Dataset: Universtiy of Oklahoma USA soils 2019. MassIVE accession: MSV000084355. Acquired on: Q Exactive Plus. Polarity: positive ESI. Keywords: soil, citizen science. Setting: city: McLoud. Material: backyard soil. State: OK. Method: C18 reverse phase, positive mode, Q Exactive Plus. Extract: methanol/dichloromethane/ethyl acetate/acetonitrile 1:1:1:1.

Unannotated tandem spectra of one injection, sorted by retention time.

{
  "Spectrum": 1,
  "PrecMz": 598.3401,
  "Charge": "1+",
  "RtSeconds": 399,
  "peakList": [[56.9655, 24], [82.9179, 6], [84.9601, 94], [132.8321, 5], [270.8094, 5], [309.1363, 6], [323.1526, 7], [327.1465, 6], [474.5227, 6], [493.2957, 39], [511.3070, 46], [529.3196, 65], [531.3367, 22], [534.3242, 10], [547.3298, 24], [552.3344, 12], [557.3161, 55], [570.3370, 6], [575.3233, 100], [593.3325, 6], [598.3427, 35]]
}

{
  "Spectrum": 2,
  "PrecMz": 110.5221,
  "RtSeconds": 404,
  "peakList": [[56.9655, 10], [60.0451, 5], [69.0454, 5], [72.9377, 7], [77.9992, 10], [79.0184, 4], [87.0044, 100], [88.0046, 22], [88.0236, 11], [90.9482, 5], [96.0096, 12], [97.0098, 13], [99.0139, 8]]
}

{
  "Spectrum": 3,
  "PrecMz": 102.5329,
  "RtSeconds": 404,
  "peakList": [[56.9655, 100], [79.0184, 38], [88.0235, 13]]
}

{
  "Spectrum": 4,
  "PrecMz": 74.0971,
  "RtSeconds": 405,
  "peakList": [[56.0502, 15], [57.0341, 8], [57.0706, 2], [71.4983, 2], [72.0194, 1], [74.0969, 100]]
}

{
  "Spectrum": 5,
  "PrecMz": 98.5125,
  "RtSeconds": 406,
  "peakList": [[56.9655, 100]]
}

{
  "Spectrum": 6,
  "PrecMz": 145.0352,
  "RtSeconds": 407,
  "peakList": [[60.9871, 4], [62.9297, 22], [78.9974, 7], [97.0078, 12], [103.9555, 6], [104.0090, 5], [121.9662, 47], [122.0193, 100], [140.0296, 4], [145.0350, 26]]
}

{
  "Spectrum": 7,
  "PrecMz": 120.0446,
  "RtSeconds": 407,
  "peakList": [[67.0955, 5], [70.8766, 18], [74.0604, 7], [102.0918, 100], [120.0442, 11]]
}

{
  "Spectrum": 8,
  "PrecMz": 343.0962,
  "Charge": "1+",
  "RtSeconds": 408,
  "peakList": [[56.9655, 73], [69.8816, 6], [105.0340, 5], [129.0221, 12], [131.0380, 19], [147.0328, 15], [149.0483, 45], [167.0589, 8], [172.0643, 9], [179.0008, 8], [181.0165, 7], [197.0121, 30], [215.0225, 10], [220.0279, 4], [235.0630, 13], [253.0741, 89], [261.0408, 8], [271.0846, 34], [276.0904, 20], [279.0534, 56], [294.1014, 7], [297.0637, 100], [302.0690, 30], [315.0745, 5], [320.0797, 24], [343.0952, 4]]
}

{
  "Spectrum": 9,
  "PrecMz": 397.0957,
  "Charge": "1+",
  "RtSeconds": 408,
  "peakList": [[56.9655, 14], [91.0546, 100], [149.0485, 10], [197.0124, 6], [253.0739, 24], [271.0847, 8], [276.0901, 6], [279.0535, 12], [297.0638, 26], [302.0693, 5], [397.0948, 16]]
}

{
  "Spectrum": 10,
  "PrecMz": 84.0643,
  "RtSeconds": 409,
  "peakList": [[51.0020, 4], [56.0502, 100]]
}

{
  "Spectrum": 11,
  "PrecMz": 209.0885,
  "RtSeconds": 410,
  "peakList": [[57.0705, 7], [84.9601, 100], [85.9635, 17], [102.9703, 17], [125.9866, 13], [143.9970, 15], [144.9998, 8], [167.0121, 7]]
}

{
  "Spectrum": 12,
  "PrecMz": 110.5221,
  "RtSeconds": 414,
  "peakList": [[56.9655, 9], [60.0451, 4], [69.0452, 5], [72.9377, 8], [77.9992, 16], [87.0044, 100], [88.0046, 17], [88.0236, 9], [90.9480, 4], [96.0096, 14], [97.0098, 12], [99.0142, 6]]
}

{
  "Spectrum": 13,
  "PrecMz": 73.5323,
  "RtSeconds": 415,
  "peakList": [[56.0501, 100], [56.0583, 14], [57.0342, 53], [57.5115, 11], [71.8099, 18]]
}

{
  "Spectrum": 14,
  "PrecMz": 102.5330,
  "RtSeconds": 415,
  "peakList": [[56.9655, 100], [70.0131, 14], [79.0184, 44], [88.0234, 18]]
}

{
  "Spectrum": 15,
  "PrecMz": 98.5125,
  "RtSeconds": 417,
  "peakList": [[56.9655, 100], [57.0454, 7]]
}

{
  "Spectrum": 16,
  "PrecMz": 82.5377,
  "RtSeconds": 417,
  "peakList": [[51.9271, 13], [55.0550, 21], [61.8934, 15], [65.3316, 17], [69.4537, 95], [69.4580, 100]]
}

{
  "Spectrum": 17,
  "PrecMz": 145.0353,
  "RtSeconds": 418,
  "peakList": [[62.9297, 28], [78.9976, 6], [84.9603, 5], [97.0079, 13], [103.9555, 9], [120.0238, 5], [121.9663, 66], [122.0193, 100], [145.0352, 27]]
}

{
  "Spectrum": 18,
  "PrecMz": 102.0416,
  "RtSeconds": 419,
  "peakList": [[56.9655, 100], [70.0132, 15], [79.0184, 44], [88.0236, 22]]
}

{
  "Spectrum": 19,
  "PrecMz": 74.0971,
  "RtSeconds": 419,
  "peakList": [[56.0502, 12], [57.0342, 8], [57.0705, 2], [74.0969, 100]]
}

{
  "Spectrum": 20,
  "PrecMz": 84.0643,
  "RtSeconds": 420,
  "peakList": [[56.0502, 100], [70.9872, 4]]
}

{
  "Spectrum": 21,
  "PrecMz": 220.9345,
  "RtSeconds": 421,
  "peakList": [[56.9655, 15], [57.0706, 19], [90.9770, 100], [174.9843, 15], [198.0011, 9]]
}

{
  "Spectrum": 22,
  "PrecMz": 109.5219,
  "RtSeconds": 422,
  "peakList": [[72.9375, 5], [77.9992, 12], [86.0068, 4], [87.0044, 100], [96.0096, 11]]
}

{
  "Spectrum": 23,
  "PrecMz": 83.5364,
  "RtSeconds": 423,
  "peakList": [[56.0503, 100]]
}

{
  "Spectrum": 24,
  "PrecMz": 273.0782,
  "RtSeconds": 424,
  "peakList": [[74.9124, 1], [84.9599, 8], [123.0820, 1], [197.0547, 2], [198.0628, 17], [200.0573, 2], [212.0596, 3], [212.9388, 2], [217.9308, 3], [223.0704, 2], [226.9359, 3], [227.0728, 2], [235.0695, 3], [236.0766, 3], [241.0682, 2], [244.0748, 2], [245.0824, 3], [250.0747, 3], [258.0716, 2], [259.0798, 14], [273.0771, 100]]
}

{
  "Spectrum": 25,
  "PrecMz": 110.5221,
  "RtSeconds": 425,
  "peakList": [[56.9655, 7], [69.0453, 6], [72.9376, 6], [77.9992, 11], [87.0044, 100], [88.0046, 21], [88.0236, 7], [90.9479, 5], [96.0096, 13], [97.0098, 15], [99.0140, 7]]
}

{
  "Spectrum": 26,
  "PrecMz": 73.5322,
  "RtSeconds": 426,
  "peakList": [[56.0501, 100], [57.0342, 47], [66.6964, 11], [69.7417, 12]]
}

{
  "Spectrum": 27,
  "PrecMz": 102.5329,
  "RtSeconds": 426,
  "peakList": [[56.9655, 100], [70.0132, 12], [79.0184, 38], [88.0237, 13]]
}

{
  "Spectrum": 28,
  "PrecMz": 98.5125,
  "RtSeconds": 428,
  "peakList": [[56.9655, 100], [57.0454, 8]]
}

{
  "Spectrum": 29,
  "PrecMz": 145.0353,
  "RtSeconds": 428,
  "peakList": [[62.9297, 41], [78.9974, 8], [84.9600, 7], [97.0080, 13], [103.9556, 11], [121.9662, 100], [122.0192, 97], [145.0352, 29]]
}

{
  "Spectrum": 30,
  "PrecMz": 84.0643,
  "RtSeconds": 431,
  "peakList": [[56.0502, 100], [67.0548, 7]]
}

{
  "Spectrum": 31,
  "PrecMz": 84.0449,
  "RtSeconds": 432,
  "peakList": [[56.0502, 22], [84.0448, 100]]
}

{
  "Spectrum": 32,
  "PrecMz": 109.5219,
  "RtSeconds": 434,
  "peakList": [[77.9992, 11], [86.0068, 5], [87.0044, 100], [96.0096, 11]]
}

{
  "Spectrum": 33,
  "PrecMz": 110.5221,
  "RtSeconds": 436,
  "peakList": [[56.9655, 8], [69.0454, 6], [72.9376, 6], [77.9992, 11], [87.0044, 100], [88.0046, 26], [88.0233, 6], [90.9481, 5], [96.0097, 10], [97.0098, 15], [99.0139, 7]]
}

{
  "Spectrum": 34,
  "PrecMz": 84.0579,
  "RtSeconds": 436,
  "peakList": [[56.0501, 64], [84.0559, 100]]
}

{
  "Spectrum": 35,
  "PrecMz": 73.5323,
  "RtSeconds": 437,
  "peakList": [[50.5267, 14], [56.0501, 100], [57.0342, 26], [63.2701, 13], [71.0121, 37], [71.0155, 17]]
}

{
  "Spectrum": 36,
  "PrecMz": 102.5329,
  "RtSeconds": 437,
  "peakList": [[56.9655, 100], [70.0131, 12], [79.0183, 39], [88.0235, 22]]
}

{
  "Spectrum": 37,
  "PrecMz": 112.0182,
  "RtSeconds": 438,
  "peakList": [[56.9655, 17], [68.0080, 8], [77.0133, 20], [86.0187, 7], [88.0044, 6], [89.0023, 100], [98.0074, 63], [100.0113, 6], [112.0182, 28]]
}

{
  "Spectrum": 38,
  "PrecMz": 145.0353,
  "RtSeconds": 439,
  "peakList": [[62.9297, 44], [84.9602, 7], [97.0079, 10], [103.9559, 14], [121.9662, 100], [122.0194, 52], [145.0352, 11]]
}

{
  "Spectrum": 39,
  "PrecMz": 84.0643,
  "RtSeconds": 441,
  "peakList": [[50.9548, 5], [56.0502, 100], [67.0548, 7]]
}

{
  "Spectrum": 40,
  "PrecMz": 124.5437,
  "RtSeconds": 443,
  "peakList": [[83.0608, 100], [84.0449, 17], [84.0561, 24], [107.0605, 26]]
}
